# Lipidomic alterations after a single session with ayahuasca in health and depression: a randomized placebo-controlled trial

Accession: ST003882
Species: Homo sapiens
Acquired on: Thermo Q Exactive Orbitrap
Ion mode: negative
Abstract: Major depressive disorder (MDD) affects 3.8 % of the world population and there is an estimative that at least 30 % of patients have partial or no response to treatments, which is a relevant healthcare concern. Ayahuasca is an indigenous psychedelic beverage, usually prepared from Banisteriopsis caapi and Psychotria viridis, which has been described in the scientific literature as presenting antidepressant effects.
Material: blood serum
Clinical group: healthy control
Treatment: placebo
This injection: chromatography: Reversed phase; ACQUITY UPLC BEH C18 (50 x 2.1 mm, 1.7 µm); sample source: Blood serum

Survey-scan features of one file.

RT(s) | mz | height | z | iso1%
731 | 277.129 | 2.2e5 | - | -
731 | 325.106 | 2.2e5 | - | -
732 | 287.187 | 3.7e5 | - | -
732 | 343.140 | 3.0e5 | - | -
732 | 409.332 | 2.8e5 | - | -
732 | 267.124 | 2.7e5 | - | -
733 | 417.250 | 4.0e5 | - | -
733 | 341.270 | 3.6e5 | - | -
733 | 285.171 | 3.4e5 | - | -
733 | 495.442 | 3.1e5 | - | -
733 | 668.603 | 2.9e5 | - | -
733 | 437.195 | 2.7e5 | - | -
733 | 387.239 | 2.7e5 | - | -
733 | 297.170 | 2.5e5 | - | -
733 | 371.280 | 2.3e5 | - | -
733 | 173.004 | 2.1e5 | - | -
733 | 291.145 | 2.0e5 | - | -
733 | 111.045 | 1.9e5 | - | -
733 | 323.090 | 1.8e5 | - | -
733 | 145.087 | 1.8e5 | - | -
733 | 413.327 | 1.8e5 | - | -
733 | 509.421 | 1.6e5 | - | -
734 | 467.312 | 4.0e5 | - | -
734 | 453.395 | 3.8e5 | - | -
734 | 187.134 | 3.5e5 | - | -
734 | 315.254 | 2.8e5 | - | -
734 | 394.271 | 2.4e5 | - | -
734 | 360.017 | 2.2e5 | - | -
734 | 411.216 | 1.8e5 | - | -
734 | 239.129 | 4.1e5 | - | -
734 | 309.174 | 4.0e5 | - | -
734 | 408.190 | 3.3e5 | - | -
734 | 172.142 | 3.2e5 | - | -
734 | 261.134 | 3.1e5 | - | -
734 | 418.215 | 2.7e5 | - | -
734 | 477.270 | 2.6e5 | - | -
734 | 621.001 | 2.5e5 | - | -
734 | 427.234 | 2.4e5 | - | -
734 | 353.174 | 2.2e5 | - | -
734 | 279.164 | 2.0e5 | - | -
734 | 419.240 | 1.9e5 | - | -
734 | 201.150 | 1.9e5 | - | -
734 | 501.271 | 1.8e5 | - | -
735 | 327.191 | 3.8e5 | - | -
735 | 141.011 | 2.8e5 | - | -
735 | 459.224 | 2.1e5 | - | -
735 | 369.192 | 1.9e5 | - | -
735 | 406.272 | 1.8e5 | - | -
735 | 154.947 | 1.7e5 | - | -
736 | 405.213 | 3.6e5 | - | -
736 | 429.213 | 3.6e5 | - | -
736 | 211.098 | 3.0e5 | - | -
736 | 341.306 | 2.2e5 | - | -
736 | 279.101 | 2.1e5 | - | -
736 | 170.911 | 2.0e5 | - | -
736 | 302.999 | 2.0e5 | - | -
736 | 465.987 | 1.9e5 | - | -
736 | 371.244 | 1.7e5 | - | -
736 | 333.192 | 3.5e5 | - | -
736 | 519.149 | 2.9e5 | - | -
736 | 168.030 | 2.5e5 | - | -
736 | 241.072 | 2.5e5 | - | -
736 | 478.229 | 2.4e5 | - | -
736 | 317.037 | 2.3e5 | - | -
736 | 397.224 | 1.8e5 | - | -
736 | 515.284 | 1.8e5 | - | -
737 | 313.239 | 3.8e5 | - | -
737 | 494.224 | 2.2e5 | - | -
737 | 431.265 | 2.1e5 | - | -
739 | 507.478 | 4.1e5 | - | -
739 | 257.212 | 4.0e5 | - | -
739 | 266.152 | 3.4e5 | - | -
739 | 159.103 | 2.5e5 | - | -
739 | 269.103 | 1.9e5 | - | -
739 | 537.489 | 1.7e5 | - | -
739 | 275.114 | 1.7e5 | - | -
739 | 397.200 | 1.5e5 | - | -
739 | 473.283 | 4.1e5 | - | -
739 | 153.092 | 3.4e5 | - | -
739 | 216.992 | 2.9e5 | - | -
739 | 311.150 | 2.7e5 | - | -
739 | 233.103 | 2.7e5 | - | -
739 | 468.308 | 2.1e5 | - | -
739 | 353.014 | 1.8e5 | - | -
739 | 325.106 | 1.7e5 | - | -
740 | 255.088 | 2.5e5 | - | -
740 | 149.061 | 2.0e5 | - | -
740 | 151.076 | 1.9e5 | - | -
740 | 425.195 | 1.6e5 | - | -
741 | 422.205 | 2.5e5 | - | -
741 | 264.161 | 2.1e5 | - | -
742 | 200.174 | 3.1e5 | - | -
742 | 766.539 | 3.0e5 | 1 | 65
742 | 243.197 | 2.6e5 | - | -
742 | 501.307 | 2.5e5 | - | -
742 | 314.169 | 2.4e5 | - | -
742 | 461.276 | 2.3e5 | - | -
742 | 353.199 | 2.2e5 | - | -
742 | 391.234 | 2.0e5 | - | -
742 | 432.951 | 1.8e5 | - | -
742 | 126.905 | 1.9e5 | - | -
742 | 501.270 | 1.9e5 | - | -
743 | 255.160 | 2.6e5 | - | -
743 | 469.158 | 2.4e5 | - | -
743 | 483.173 | 2.2e5 | - | -
743 | 317.124 | 2.2e5 | - | -
743 | 182.950 | 2.0e5 | - | -
743 | 511.330 | 1.8e5 | - | -
743 | 438.199 | 1.8e5 | - | -
744 | 184.098 | 3.7e5 | - | -
744 | 385.187 | 3.3e5 | - | -
744 | 359.244 | 2.7e5 | - | -
744 | 227.054 | 2.6e5 | - | -
744 | 131.071 | 2.1e5 | - | -
745 | 215.165 | 3.6e5 | - | -
745 | 216.992 | 3.1e5 | - | -
745 | 475.175 | 2.5e5 | - | -
745 | 365.236 | 2.3e5 | - | -
745 | 153.023 | 1.8e5 | - | -
745 | 214.189 | 1.6e5 | - | -
745 | 313.175 | 3.7e5 | - | -
745 | 422.302 | 3.4e5 | - | -
745 | 311.127 | 3.0e5 | - | -
745 | 445.208 | 3.0e5 | - | -
745 | 187.061 | 2.6e5 | - | -
745 | 489.191 | 2.6e5 | - | -
745 | 337.206 | 2.5e5 | - | -
745 | 450.198 | 2.3e5 | - | -
745 | 313.275 | 2.2e5 | - | -
745 | 361.042 | 2.0e5 | - | -
745 | 509.421 | 1.8e5 | - | -
745 | 362.982 | 1.6e5 | - | -
746 | 281.175 | 2.3e5 | - | -
746 | 167.071 | 1.6e5 | - | -
747 | 283.155 | 3.7e5 | - | -
747 | 133.992 | 3.1e5 | - | -
747 | 125.995 | 3.0e5 | - | -
747 | 397.162 | 2.6e5 | - | -
747 | 467.206 | 2.3e5 | - | -
747 | 240.160 | 1.9e5 | - | -
747 | 424.388 | 1.7e5 | - | -
747 | 341.206 | 1.9e5 | - | -
748 | 206.995 | 3.3e5 | - | -
748 | 351.252 | 2.5e5 | - | -
748 | 382.341 | 1.8e5 | - | -
748 | 206.155 | 1.7e5 | - | -
748 | 267.233 | 1.7e5 | - | -
748 | 399.275 | 1.4e5 | - | -
749 | 473.277 | 3.3e5 | - | -
749 | 325.142 | 2.7e5 | - | -
749 | 385.223 | 2.5e5 | - | -
749 | 418.216 | 2.5e5 | - | -
749 | 291.145 | 2.4e5 | - | -
749 | 253.085 | 2.4e5 | - | -
749 | 145.087 | 2.3e5 | - | -
749 | 207.066 | 1.9e5 | - | -
749 | 141.054 | 1.8e5 | - | -
749 | 517.265 | 1.6e5 | - | -
750 | 199.134 | 3.7e5 | - | -
750 | 351.158 | 2.5e5 | - | -
750 | 141.023 | 2.2e5 | - | -
750 | 475.291 | 2.2e5 | - | -
750 | 547.312 | 1.9e5 | - | -
750 | 343.249 | 1.9e5 | - | -
751 | 484.312 | 3.0e5 | - | -
751 | 144.111 | 2.3e5 | - | -
752 | 203.093 | 2.8e5 | - | -
752 | 231.124 | 2.3e5 | - | -
752 | 358.962 | 2.0e5 | - | -
752 | 213.113 | 3.8e5 | - | -
752 | 443.229 | 2.2e5 | - | -
752 | 501.271 | 2.1e5 | - | -
752 | 501.307 | 1.8e5 | - | -
752 | 434.203 | 1.7e5 | - | -
752 | 389.291 | 1.6e5 | - | -
752 | 411.216 | 1.3e5 | - | -
753 | 450.198 | 4.0e5 | - | -
753 | 536.271 | 3.3e5 | - | -
753 | 514.304 | 3.2e5 | - | -
753 | 508.240 | 3.0e5 | - | -
753 | 392.156 | 3.0e5 | - | -
753 | 436.182 | 2.7e5 | - | -
753 | 452.214 | 2.6e5 | - | -
753 | 110.976 | 2.6e5 | - | -
753 | 208.016 | 2.5e5 | - | -
753 | 283.118 | 2.4e5 | - | -
753 | 670.574 | 2.4e5 | - | -
753 | 413.254 | 2.2e5 | - | -
753 | 355.153 | 2.2e5 | - | -
753 | 129.031 | 2.0e5 | - | -
753 | 459.224 | 1.9e5 | - | -
753 | 381.205 | 1.7e5 | - | -
754 | 473.281 | 3.4e5 | - | -
754 | 269.176 | 3.2e5 | - | -
754 | 169.051 | 2.5e5 | - | -
754 | 201.150 | 2.3e5 | - | -
754 | 301.011 | 1.9e5 | - | -
754 | 391.233 | 1.5e5 | - | -
755 | 297.135 | 2.3e5 | - | -
755 | 233.103 | 2.2e5 | - | -
755 | 214.190 | 1.9e5 | - | -
755 | 253.107 | 1.9e5 | - | -
755 | 410.163 | 4.1e5 | - | -
755 | 423.179 | 3.8e5 | - | -
755 | 203.030 | 3.0e5 | - | -
755 | 397.245 | 2.6e5 | - | -
755 | 438.198 | 2.2e5 | - | -
755 | 317.124 | 2.2e5 | - | -
755 | 280.979 | 1.8e5 | - | -
755 | 165.067 | 1.8e5 | - | -
756 | 126.905 | 2.5e5 | - | -
757 | 159.976 | 2.1e5 | - | -
757 | 137.061 | 2.1e5 | - | -
757 | 401.254 | 2.1e5 | - | -
757 | 549.525 | 1.9e5 | - | -
757 | 202.997 | 1.4e5 | - | -
758 | 159.103 | 2.8e5 | - | -
758 | 329.197 | 2.5e5 | - | -
758 | 275.114 | 2.2e5 | - | -
758 | 186.031 | 1.9e5 | - | -
758 | 343.249 | 1.9e5 | - | -
758 | 197.082 | 3.0e5 | - | -
758 | 127.040 | 2.7e5 | - | -
758 | 424.180 | 2.3e5 | - | -
758 | 489.270 | 2.1e5 | - | -
758 | 359.244 | 2.1e5 | - | -
758 | 277.130 | 2.0e5 | - | -
758 | 287.045 | 2.0e5 | - | -
758 | 314.168 | 1.8e5 | - | -
758 | 425.364 | 1.6e5 | - | -
758 | 355.249 | 1.6e5 | - | -
759 | 145.087 | 2.0e5 | - | -
759 | 381.205 | 1.7e5 | - | -
759 | 203.093 | 1.7e5 | - | -
759 | 523.256 | 1.7e5 | - | -
759 | 406.271 | 1.6e5 | - | -
760 | 473.281 | 2.6e5 | - | -
760 | 167.071 | 1.6e5 | - | -
760 | 111.045 | 1.6e5 | - | -
760 | 409.182 | 1.6e5 | - | -
760 | 367.153 | 3.0e5 | - | -
760 | 341.206 | 1.7e5 | - | -
760 | 531.317 | 1.5e5 | - | -
761 | 353.173 | 2.3e5 | - | -
761 | 323.127 | 2.3e5 | - | -
761 | 355.176 | 1.9e5 | - | -
761 | 351.252 | 1.7e5 | - | -
761 | 295.132 | 1.7e5 | - | -
761 | 281.140 | 1.7e5 | - | -
762 | 315.254 | 2.7e5 | - | -
762 | 483.174 | 2.3e5 | - | -
762 | 253.107 | 2.0e5 | - | -
762 | 309.153 | 1.7e5 | - | -
763 | 108.997 | 2.8e5 | - | -
763 | 469.221 | 1.9e5 | - | -
763 | 517.301 | 1.9e5 | - | -
763 | 282.252 | 1.8e5 | - | -
763 | 467.311 | 2.8e5 | - | -
763 | 478.229 | 2.1e5 | - | -
763 | 487.290 | 2.1e5 | - | -
763 | 495.442 | 1.9e5 | - | -
763 | 125.061 | 1.6e5 | - | -
763 | 341.223 | 1.6e5 | - | -
764 | 229.144 | 4.0e5 | - | -
764 | 353.306 | 2.1e5 | - | -
764 | 489.191 | 1.9e5 | - | -
764 | 340.294 | 1.8e5 | - | -
765 | 217.014 | 2.7e5 | - | -
765 | 509.252 | 2.3e5 | - | -
765 | 395.166 | 1.8e5 | - | -
765 | 264.161 | 1.8e5 | - | -
765 | 282.981 | 1.8e5 | - | -
765 | 215.010 | 1.6e5 | - | -
766 | 343.037 | 2.8e5 | - | -
766 | 360.017 | 2.7e5 | - | -
766 | 214.153 | 2.1e5 | - | -
766 | 455.205 | 1.8e5 | - | -
766 | 377.218 | 1.8e5 | - | -
766 | 269.103 | 1.7e5 | - | -
766 | 445.208 | 1.7e5 | - | -
766 | 423.421 | 1.4e5 | - | -
766 | 287.994 | 2.5e5 | - | -
766 | 243.197 | 2.1e5 | - | -
766 | 427.234 | 1.9e5 | - | -
766 | 144.111 | 1.9e5 | - | -
767 | 279.101 | 2.9e5 | - | -
767 | 317.124 | 2.0e5 | - | -
767 | 165.067 | 1.8e5 | - | -
767 | 297.207 | 1.6e5 | - | -
768 | 253.144 | 2.0e5 | - | -
768 | 397.245 | 1.9e5 | - | -
768 | 137.061 | 1.6e5 | - | -
768 | 255.088 | 2.7e5 | - | -
768 | 168.030 | 2.2e5 | - | -
768 | 385.260 | 1.9e5 | - | -
768 | 482.224 | 1.9e5 | - | -
768 | 293.116 | 1.8e5 | - | -
768 | 489.271 | 1.7e5 | - | -
768 | 409.332 | 1.7e5 | - | -
768 | 508.240 | 1.7e5 | - | -
768 | 401.255 | 1.7e5 | - | -
768 | 383.317 | 1.6e5 | - | -
768 | 195.103 | 1.5e5 | - | -
768 | 389.291 | 1.4e5 | - | -
769 | 436.182 | 2.0e5 | - | -
769 | 408.151 | 1.9e5 | - | -
769 | 367.134 | 1.6e5 | - | -
769 | 453.226 | 1.6e5 | - | -
770 | 286.003 | 2.4e5 | - | -
770 | 415.174 | 2.1e5 | - | -
770 | 313.275 | 2.0e5 | - | -
770 | 459.328 | 1.7e5 | - | -
770 | 465.987 | 1.5e5 | - | -
771 | 260.946 | 2.9e5 | - | -
771 | 395.148 | 1.8e5 | - | -
771 | 449.195 | 1.7e5 | - | -
771 | 371.280 | 1.6e5 | - | -
771 | 339.122 | 1.5e5 | - | -
771 | 295.095 | 3.0e5 | - | -
771 | 437.195 | 2.4e5 | - | -
771 | 380.157 | 2.0e5 | - | -
771 | 248.582 | 2.0e5 | - | -
771 | 545.015 | 1.8e5 | - | -
771 | 340.294 | 1.6e5 | - | -
772 | 369.192 | 1.6e5 | - | -
772 | 323.090 | 1.5e5 | - | -
773 | 349.142 | 3.0e5 | - | -
773 | 439.210 | 2.0e5 | - | -
773 | 469.221 | 1.8e5 | - | -
773 | 369.168 | 1.7e5 | - | -
773 | 443.229 | 1.6e5 | - | -
773 | 396.146 | 3.4e5 | - | -
773 | 206.975 | 2.7e5 | - | -
773 | 311.150 | 1.8e5 | - | -
773 | 465.190 | 1.4e5 | - | -
774 | 222.952 | 4.1e5 | - | -
774 | 435.216 | 2.0e5 | - | -
774 | 498.171 | 1.9e5 | - | -
775 | 335.127 | 3.6e5 | - | -
775 | 323.127 | 2.6e5 | - | -
775 | 517.301 | 2.1e5 | - | -
775 | 363.122 | 2.1e5 | - | -
775 | 411.162 | 2.1e5 | - | -
775 | 155.911 | 2.0e5 | - | -
775 | 407.148 | 1.8e5 | - | -
775 | 503.286 | 1.7e5 | - | -
775 | 334.971 | 1.6e5 | - | -
775 | 347.208 | 1.6e5 | - | -
775 | 353.306 | 1.5e5 | - | -
776 | 395.184 | 3.0e5 | - | -
776 | 337.106 | 2.1e5 | - | -
776 | 455.205 | 1.9e5 | - | -
776 | 317.124 | 1.8e5 | - | -
776 | 357.132 | 1.7e5 | - | -
776 | 457.245 | 1.9e5 | - | -
777 | 451.211 | 3.7e5 | - | -
777 | 341.137 | 3.1e5 | - | -
777 | 411.179 | 3.1e5 | - | -
777 | 397.162 | 2.8e5 | - | -
777 | 395.166 | 2.3e5 | - | -
777 | 179.956 | 2.3e5 | - | -
777 | 182.950 | 2.2e5 | - | -
777 | 357.229 | 2.2e5 | - | -
777 | 509.252 | 1.9e5 | - | -
777 | 399.239 | 1.6e5 | - | -
778 | 467.206 | 2.7e5 | - | -
778 | 216.992 | 2.6e5 | - | -
778 | 165.067 | 1.9e5 | - | -
778 | 453.191 | 1.7e5 | - | -
779 | 321.111 | 2.9e5 | - | -
779 | 339.158 | 2.6e5 | - | -
779 | 424.180 | 2.1e5 | - | -
779 | 200.905 | 1.9e5 | - | -
779 | 271.155 | 1.9e5 | - | -
779 | 325.106 | 1.8e5 | - | -
779 | 397.332 | 1.8e5 | - | -
779 | 427.174 | 1.8e5 | - | -
779 | 229.072 | 1.4e5 | - | -
779 | 351.122 | 3.8e5 | - | -
779 | 369.128 | 3.5e5 | - | -
779 | 381.169 | 3.0e5 | - | -
779 | 337.142 | 2.8e5 | - | -
779 | 146.867 | 2.2e5 | - | -
779 | 311.259 | 2.2e5 | - | -
779 | 315.254 | 1.9e5 | - | -
779 | 335.236 | 1.7e5 | - | -
780 | 307.096 | 3.4e5 | - | -
780 | 293.080 | 3.3e5 | - | -
780 | 367.134 | 1.9e5 | - | -
780 | 329.152 | 1.5e5 | - | -
780 | 435.179 | 1.4e5 | - | -
781 | 309.111 | 3.3e5 | - | -
781 | 253.085 | 1.9e5 | - | -
781 | 377.173 | 1.8e5 | - | -
781 | 343.037 | 1.5e5 | - | -
781 | 389.291 | 1.4e5 | - | -
781 | 227.093 | 4.1e5 | - | -
781 | 269.140 | 2.9e5 | - | -
781 | 327.218 | 2.0e5 | - | -
781 | 355.112 | 1.9e5 | - | -
